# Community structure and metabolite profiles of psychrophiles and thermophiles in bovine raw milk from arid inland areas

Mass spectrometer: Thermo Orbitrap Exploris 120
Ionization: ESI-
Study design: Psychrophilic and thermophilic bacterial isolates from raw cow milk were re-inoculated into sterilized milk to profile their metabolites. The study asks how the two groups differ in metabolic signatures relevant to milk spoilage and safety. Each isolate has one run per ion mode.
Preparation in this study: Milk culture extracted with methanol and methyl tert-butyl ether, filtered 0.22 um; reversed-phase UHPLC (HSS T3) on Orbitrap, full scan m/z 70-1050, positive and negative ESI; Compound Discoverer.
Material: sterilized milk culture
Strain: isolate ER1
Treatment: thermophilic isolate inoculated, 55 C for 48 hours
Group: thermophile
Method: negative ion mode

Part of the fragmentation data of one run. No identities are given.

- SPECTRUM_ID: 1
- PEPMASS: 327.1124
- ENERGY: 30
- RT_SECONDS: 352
mass/charge	height [%]
63.241	100
59.529	98
73.219	95
65.686	93
68.366	92
306.481	90
//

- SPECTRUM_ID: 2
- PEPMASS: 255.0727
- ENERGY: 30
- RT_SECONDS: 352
mass/charge	height [%]
140.311	100
144.459	93
224.646	93
144.367	92
137.020	90
101.813	89
69.203	88
//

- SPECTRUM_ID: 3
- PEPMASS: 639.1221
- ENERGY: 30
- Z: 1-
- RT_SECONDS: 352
mass/charge	height [%]
433.067	100
413.062	98
469.217	83
470.216	78
116.929	69
353.042	51
254.791	46
467.788	45
632.559	44
83.936	43
//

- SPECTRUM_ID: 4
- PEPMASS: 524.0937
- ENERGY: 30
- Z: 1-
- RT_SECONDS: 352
mass/charge	height [%]
61.988	100
391.235	37
392.237	11
469.213	5
470.215	3
390.967	3
//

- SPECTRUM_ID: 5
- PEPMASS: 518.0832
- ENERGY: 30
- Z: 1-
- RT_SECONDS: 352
mass/charge	height [%]
349.009	100
348.013	57
347.012	35
463.099	32
350.013	29
116.930	26
464.090	24
277.218	23
//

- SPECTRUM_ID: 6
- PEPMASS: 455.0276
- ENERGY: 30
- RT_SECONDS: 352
mass/charge	height [%]
391.234	100
409.245	77
419.055	9
140.823	6
227.121	5
291.780	5
50.994	4
//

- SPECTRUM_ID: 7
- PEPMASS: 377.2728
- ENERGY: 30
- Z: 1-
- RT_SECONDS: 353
mass/charge	height [%]
257.742	100
116.929	93
211.089	92
107.007	75
135.924	74
//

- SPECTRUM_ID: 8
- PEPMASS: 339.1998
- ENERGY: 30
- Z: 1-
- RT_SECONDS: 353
mass/charge	height [%]
339.200	100
318.765	1
59.919	1
211.816	1
//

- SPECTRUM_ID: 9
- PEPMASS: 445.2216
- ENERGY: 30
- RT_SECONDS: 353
mass/charge	height [%]
274.930	100
241.722	96
74.010	87
//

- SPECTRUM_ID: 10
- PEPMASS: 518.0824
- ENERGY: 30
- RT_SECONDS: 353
mass/charge	height [%]
347.011	100
348.012	62
349.007	56
463.096	14
462.097	13
461.096	12
350.012	10
66.927	6
//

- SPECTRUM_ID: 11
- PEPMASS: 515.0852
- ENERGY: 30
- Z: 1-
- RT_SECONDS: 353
mass/charge	height [%]
347.011	100
461.098	21
348.012	10
469.212	3
462.099	3
//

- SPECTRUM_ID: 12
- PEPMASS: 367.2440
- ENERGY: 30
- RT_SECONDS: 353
mass/charge	height [%]
137.797	100
58.180	93
90.224	92
//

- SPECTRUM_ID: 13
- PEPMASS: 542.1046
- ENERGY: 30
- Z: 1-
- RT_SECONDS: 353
mass/charge	height [%]
61.988	100
266.950	6
98.042	5
100.885	5
//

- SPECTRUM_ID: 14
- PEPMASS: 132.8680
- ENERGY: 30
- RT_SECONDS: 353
mass/charge	height [%]
132.868	100
115.921	16
52.032	5
78.951	5
97.131	5
123.095	5
//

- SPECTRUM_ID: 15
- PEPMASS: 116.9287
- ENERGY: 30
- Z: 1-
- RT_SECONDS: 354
mass/charge	height [%]
116.929	100
99.926	2
//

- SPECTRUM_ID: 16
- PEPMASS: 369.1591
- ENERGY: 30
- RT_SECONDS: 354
mass/charge	height [%]
323.332	100
344.282	70
259.180	66
//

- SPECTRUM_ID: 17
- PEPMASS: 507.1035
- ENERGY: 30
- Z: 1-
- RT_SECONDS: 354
mass/charge	height [%]
461.099	100
462.103	11
329.002	8
347.011	4
//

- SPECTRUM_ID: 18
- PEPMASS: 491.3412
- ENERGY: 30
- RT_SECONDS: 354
mass/charge	height [%]
433.264	100
434.266	12
427.731	4
486.007	4
143.144	4
414.731	4
119.118	4
//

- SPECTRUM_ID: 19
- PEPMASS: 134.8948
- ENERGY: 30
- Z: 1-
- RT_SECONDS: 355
mass/charge	height [%]
134.895	100
134.867	10
134.048	1
134.940	1
134.922	1
//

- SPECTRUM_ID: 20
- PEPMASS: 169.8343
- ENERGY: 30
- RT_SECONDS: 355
mass/charge	height [%]
134.865	100
132.868	44
169.834	41
125.025	30
69.090	6
65.912	5
//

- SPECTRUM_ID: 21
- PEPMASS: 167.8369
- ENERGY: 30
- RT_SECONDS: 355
mass/charge	height [%]
132.868	100
167.837	28
104.503	5
//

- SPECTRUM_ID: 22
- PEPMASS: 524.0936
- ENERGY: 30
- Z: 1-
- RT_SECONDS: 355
mass/charge	height [%]
61.988	100
392.237	11
393.234	7
391.238	7
88.105	5
//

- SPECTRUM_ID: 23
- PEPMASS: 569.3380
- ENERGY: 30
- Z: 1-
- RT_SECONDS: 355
mass/charge	height [%]
391.234	100
392.236	13
391.295	7
61.989	5
283.259	4
154.054	4
399.199	4
//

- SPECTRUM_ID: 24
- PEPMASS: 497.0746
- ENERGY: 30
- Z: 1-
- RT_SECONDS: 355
mass/charge	height [%]
461.098	100
462.098	17
269.249	7
274.881	5
461.014	4
100.934	4
329.001	3
347.010	2
//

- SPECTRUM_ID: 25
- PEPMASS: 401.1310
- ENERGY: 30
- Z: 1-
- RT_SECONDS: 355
mass/charge	height [%]
269.034	100
270.035	6
251.025	5
//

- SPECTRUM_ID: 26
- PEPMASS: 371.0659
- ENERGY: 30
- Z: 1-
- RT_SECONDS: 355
mass/charge	height [%]
223.029	100
149.010	40
89.043	19
339.005	8
100.933	7
236.208	6
224.029	6
260.015	6
245.224	5
139.047	5
//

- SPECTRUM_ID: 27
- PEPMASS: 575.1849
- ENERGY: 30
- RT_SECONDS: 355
mass/charge	height [%]
274.881	100
388.969	54
173.046	27
406.977	17
389.967	9
275.882	6
349.045	5
129.057	5
506.115	4
154.978	4
//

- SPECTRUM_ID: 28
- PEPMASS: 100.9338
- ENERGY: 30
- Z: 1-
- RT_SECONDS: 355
mass/charge	height [%]
100.934	100
73.030	1
//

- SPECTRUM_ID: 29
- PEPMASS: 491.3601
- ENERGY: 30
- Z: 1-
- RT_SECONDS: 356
mass/charge	height [%]
433.264	100
434.266	12
306.635	4
412.609	3
322.643	3
282.288	3
217.483	3
117.763	3
//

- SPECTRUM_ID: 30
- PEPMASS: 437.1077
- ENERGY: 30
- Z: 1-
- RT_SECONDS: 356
mass/charge	height [%]
269.034	100
270.036	8
401.132	7
267.770	2
383.120	2
111.110	2
166.928	2
//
